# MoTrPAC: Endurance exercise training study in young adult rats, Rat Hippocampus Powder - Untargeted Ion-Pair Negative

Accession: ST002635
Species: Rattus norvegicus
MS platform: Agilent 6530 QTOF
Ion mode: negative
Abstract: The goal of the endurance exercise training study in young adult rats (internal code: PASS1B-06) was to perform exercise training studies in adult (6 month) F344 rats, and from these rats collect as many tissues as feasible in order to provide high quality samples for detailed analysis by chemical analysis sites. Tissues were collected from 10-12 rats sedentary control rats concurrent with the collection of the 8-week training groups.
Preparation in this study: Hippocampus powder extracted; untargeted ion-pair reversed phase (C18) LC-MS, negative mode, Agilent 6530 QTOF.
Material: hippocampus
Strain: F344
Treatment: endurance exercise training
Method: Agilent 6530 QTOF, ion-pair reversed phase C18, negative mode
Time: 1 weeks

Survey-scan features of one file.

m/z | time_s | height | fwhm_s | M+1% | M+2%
601.070 | 255 | 1.6e3 | 8 | 33 | -
415.122 | 256 | 2.6e3 | 8 | 30 | -
318.987 | 256 | 2.3e3 | 9 | - | -
125.965 | 257 | 4.3e3 | 8 | 13 | -
622.001 | 257 | 1.7e3 | 13 | 37 | -
303.015 | 257 | 1.3e3 | 17 | - | -
473.000 | 257 | 1.1e3 | 16 | - | -
436.052 | 258 | 4.9e3 | 13 | 29 | -
100.934 | 258 | 3.7e3 | 9 | - | -
320.987 | 258 | 2.5e3 | 9 | 19 | 56
317.980 | 258 | 1.6e3 | 12 | - | -
144.976 | 258 | 1.2e3 | 7 | - | -
130.929 | 259 | 1.1e3 | 6 | - | -
133.924 | 260 | 1.1e3 | 9 | - | -
442.068 | 261 | 1.2e3 | 16 | 27 | -
458.035 | 263 | 1.1e3 | 12 | - | -
365.135 | 268 | 2.5e3 | 11 | - | -
498.173 | 268 | 2.2e3 | 9 | - | -
940.000 | 271 | 3.6e3 | 4 | - | -
1051.945 | 272 | 4.9e3 | 7 | 30 | 19
982.994 | 272 | 4.9e3 | 3 | - | -
957.967 | 272 | 2.9e3 | 3 | - | -
1122.958 | 272 | 2.5e3 | 8 | 30 | -
966.000 | 272 | 2.2e3 | 4 | 16 | -
1023.978 | 272 | 1.7e3 | 5 | - | -
1062.014 | 272 | 1.7e3 | 12 | - | -
216.854 | 272 | 1.3e3 | 19 | - | -
201.957 | 272 | 1.2e3 | 36 | - | -
1155.976 | 272 | 1.1e3 | 12 | - | -
365.918 | 276 | 1.1e3 | 9 | - | -
199.851 | 277 | 1.4e3 | 16 | - | -
474.970 | 277 | 1.1e3 | 9 | - | -
1040.038 | 279 | 1.7e3 | 31 | - | -
404.064 | 279 | 1.3e3 | 11 | - | -
351.132 | 280 | 1.7e3 | 8 | - | -
442.085 | 280 | 1.6e3 | 11 | - | -
322.062 | 280 | 1.5e3 | 12 | - | -
504.039 | 280 | 1.4e3 | 11 | - | -
337.026 | 280 | 1.4e3 | 8 | - | -
427.119 | 280 | 1.3e3 | 8 | - | -
1033.988 | 280 | 1.3e3 | 24 | - | -
509.124 | 281 | 1.3e3 | 7 | - | -
164.071 | 281 | 1.1e3 | 8 | - | -
102.976 | 282 | 2.4e3 | 48 | - | -
422.037 | 283 | 1.4e3 | 11 | - | -
117.929 | 283 | 1.2e3 | 14 | - | -
141.017 | 284 | 1.6e3 | 24 | - | -
118.925 | 285 | 2.3e3 | 18 | - | -
234.976 | 286 | 1.4e3 | 33 | - | -
652.179 | 290 | 1.7e3 | 13 | - | -
428.027 | 292 | 4.5e3 | 16 | - | -
634.153 | 292 | 1.4e3 | 16 | - | -
997.189 | 293 | 1.8e3 | 11 | 60 | -
627.018 | 293 | 1.4e3 | 21 | - | -
601.038 | 293 | 1.2e3 | 17 | - | -
660.054 | 293 | 1.2e3 | 18 | 53 | -
600.033 | 293 | 1.2e3 | 11 | - | -
585.070 | 293 | 1.1e3 | 12 | - | -
569.104 | 294 | 3.9e3 | 17 | 27 | -
975.207 | 294 | 3.2e3 | 11 | 44 | -
603.042 | 295 | 1.8e3 | 8 | - | -
645.090 | 296 | 2.2e3 | 17 | - | -
447.922 | 296 | 1.9e3 | 22 | - | -
365.919 | 296 | 1.2e3 | 38 | - | -
134.895 | 297 | 1.4e3 | 36 | - | -
130.945 | 300 | 2.5e3 | 37 | - | -
217.004 | 302 | 2.4e3 | 26 | - | -
511.952 | 304 | 1.2e3 | 22 | - | -
159.940 | 305 | 1.3e3 | 11 | - | -
531.923 | 305 | 1.2e3 | 23 | - | -
115.920 | 306 | 1.2e3 | 18 | - | -
425.083 | 310 | 2.0e3 | 12 | - | -
429.950 | 310 | 1.3e3 | 10 | - | -
933.160 | 311 | 1.4e3 | 10 | - | -
742.146 | 311 | 1.2e3 | 9 | - | -
543.022 | 312 | 1.7e3 | 13 | - | -
557.987 | 312 | 1.6e3 | 8 | - | -
566.962 | 312 | 1.2e3 | 10 | - | -
199.850 | 312 | 1.2e3 | 11 | - | -
467.035 | 313 | 2.4e3 | 10 | - | -
913.095 | 313 | 1.8e3 | 9 | - | -
504.935 | 313 | 1.2e3 | 16 | - | -
891.114 | 314 | 3.8e3 | 8 | 27 | 21
544.979 | 315 | 3.0e3 | 15 | 50 | -
1051.946 | 316 | 1.5e3 | 43 | - | -
579.970 | 317 | 1.2e3 | 16 | - | -
527.923 | 319 | 1.1e3 | 30 | - | -
529.926 | 321 | 1.5e3 | 9 | - | -
333.059 | 324 | 3.6e3 | 8 | - | -
135.030 | 324 | 1.8e3 | 16 | - | -
241.012 | 328 | 2.5e3 | 8 | - | -
483.030 | 328 | 1.1e3 | 5 | - | -
433.039 | 330 | 1.6e3 | 7 | - | -
435.958 | 331 | 4.6e3 | 9 | 19 | -
595.933 | 331 | 2.5e3 | 4 | - | -
449.973 | 331 | 1.5e3 | 6 | - | -
521.947 | 331 | 1.1e3 | 6 | - | -
518.879 | 331 | 1.1e3 | 5 | - | -
517.976 | 332 | 3.3e3 | 5 | - | -
469.036 | 332 | 2.9e3 | 5 | - | -
659.018 | 332 | 1.3e3 | 6 | - | -
444.940 | 332 | 1.2e3 | 5 | - | -
569.066 | 333 | 4.6e3 | 5 | 23 | -
843.110 | 333 | 2.7e3 | 4 | - | -
599.995 | 333 | 2.4e3 | 5 | - | -
875.047 | 333 | 2.4e3 | 5 | - | -
695.965 | 333 | 1.5e3 | 9 | - | -
499.967 | 334 | 3.8e3 | 5 | 24 | -
696.972 | 334 | 2.1e3 | 6 | 46 | 37
89.025 | 334 | 1.8e3 | 9 | - | -
483.075 | 334 | 1.6e3 | 5 | - | -
447.016 | 334 | 1.5e3 | 6 | - | -
142.999 | 335 | 3.7e3 | 17 | - | -
347.026 | 335 | 3.7e3 | 8 | - | -
189.004 | 335 | 3.5e3 | 8 | - | -
471.052 | 335 | 2.3e3 | 7 | - | -
117.019 | 335 | 2.2e3 | 5 | - | -
365.036 | 335 | 2.0e3 | 6 | - | -
828.931 | 335 | 1.4e3 | 5 | - | -
728.914 | 335 | 1.3e3 | 4 | 52 | -
730.925 | 336 | 1.7e3 | 6 | - | -
444.092 | 336 | 1.2e3 | 10 | - | -
304.079 | 336 | 1.1e3 | 6 | - | -
417.948 | 337 | 2.7e3 | 13 | - | -
403.969 | 337 | 1.5e3 | 11 | - | -
254.991 | 337 | 1.1e3 | 10 | - | -
632.911 | 338 | 2.3e3 | 9 | - | -
401.953 | 338 | 2.3e3 | 10 | - | -
808.944 | 338 | 2.3e3 | 5 | 57 | -
630.899 | 338 | 2.2e3 | 7 | 45 | -
399.939 | 338 | 1.4e3 | 23 | 30 | -
565.036 | 338 | 1.4e3 | 10 | - | -
238.995 | 338 | 1.4e3 | 13 | - | -
596.944 | 339 | 2.7e3 | 20 | 54 | -
828.915 | 339 | 1.4e3 | 10 | - | -
373.039 | 340 | 1.7e3 | 12 | 30 | -
351.057 | 341 | 3.2e3 | 9 | 26 | -
112.988 | 341 | 2.3e3 | 9 | - | -
723.977 | 341 | 2.1e3 | 10 | 49 | -
99.009 | 341 | 1.9e3 | 10 | - | -
830.927 | 341 | 1.8e3 | 11 | 37 | -
796.975 | 341 | 1.7e3 | 9 | 38 | -
895.981 | 341 | 1.6e3 | 11 | - | -
921.990 | 341 | 1.1e3 | 10 | - | -
129.020 | 342 | 4.7e3 | 11 | - | -
87.009 | 342 | 3.4e3 | 9 | - | -
738.201 | 343 | 3.1e3 | 7 | 27 | -
647.138 | 343 | 2.7e3 | 10 | 31 | -
699.040 | 343 | 1.2e3 | 9 | - | -
111.009 | 343 | 1.1e3 | 14 | - | -
115.004 | 344 | 2.4e3 | 11 | - | -
645.121 | 344 | 1.7e3 | 11 | 43 | -
145.014 | 344 | 1.2e3 | 9 | - | -
495.032 | 344 | 1.1e3 | 10 | - | -
422.928 | 345 | 2.4e3 | 13 | - | -
462.033 | 345 | 1.7e3 | 10 | - | -
721.963 | 345 | 1.4e3 | 11 | 50 | -
1109.308 | 345 | 1.3e3 | 6 | - | -
516.007 | 346 | 1.5e3 | 8 | - | -
690.023 | 346 | 1.5e3 | 9 | - | -
471.105 | 346 | 1.2e3 | 11 | - | -
196.029 | 351 | 3.8e3 | 7 | - | -
367.052 | 352 | 2.4e3 | 8 | - | -
401.057 | 352 | 1.2e3 | 9 | - | -
522.107 | 353 | 3.0e3 | 4 | - | -
505.134 | 353 | 2.6e3 | 5 | - | -
535.026 | 353 | 2.3e3 | 4 | - | -
484.130 | 353 | 2.2e3 | 4 | - | -
310.203 | 353 | 2.2e3 | 5 | - | -
671.121 | 353 | 2.1e3 | 4 | - | -
59.015 | 353 | 2.0e3 | 8 | - | -
540.119 | 353 | 1.3e3 | 4 | - | -
1023.979 | 354 | 3.0e3 | 9 | 31 | -
1135.334 | 354 | 2.1e3 | 7 | 46 | 20
385.062 | 354 | 1.4e3 | 8 | - | -
437.069 | 354 | 1.2e3 | 5 | - | -
87.009 | 355 | 4.3e3 | 7 | - | -
491.095 | 355 | 2.2e3 | 4 | - | -
383.047 | 355 | 1.4e3 | 5 | - | -
170.046 | 355 | 1.1e3 | 4 | - | -
624.013 | 356 | 3.9e3 | 3 | 29 | -
504.054 | 356 | 3.8e3 | 3 | - | -
298.024 | 356 | 2.4e3 | 4 | - | -
343.020 | 356 | 1.6e3 | 6 | - | -
564.779 | 356 | 1.3e3 | 4 | - | -
702.026 | 356 | 1.3e3 | 6 | - | -
835.931 | 356 | 1.1e3 | 4 | - | -
484.093 | 356 | 1.1e3 | 6 | - | -
444.819 | 357 | 3.3e3 | 4 | - | -
820.966 | 357 | 2.6e3 | 7 | - | -
1017.969 | 357 | 2.4e3 | 6 | - | -
443.811 | 357 | 2.3e3 | 4 | - | -
790.652 | 357 | 2.0e3 | 5 | - | -
730.778 | 357 | 1.1e3 | 5 | - | -
684.832 | 358 | 4.0e3 | 4 | - | -
888.631 | 358 | 3.2e3 | 5 | - | -
414.860 | 358 | 2.8e3 | 4 | - | -
512.836 | 358 | 1.9e3 | 5 | - | -
196.950 | 358 | 1.9e3 | 5 | - | -
778.022 | 358 | 1.6e3 | 5 | - | -
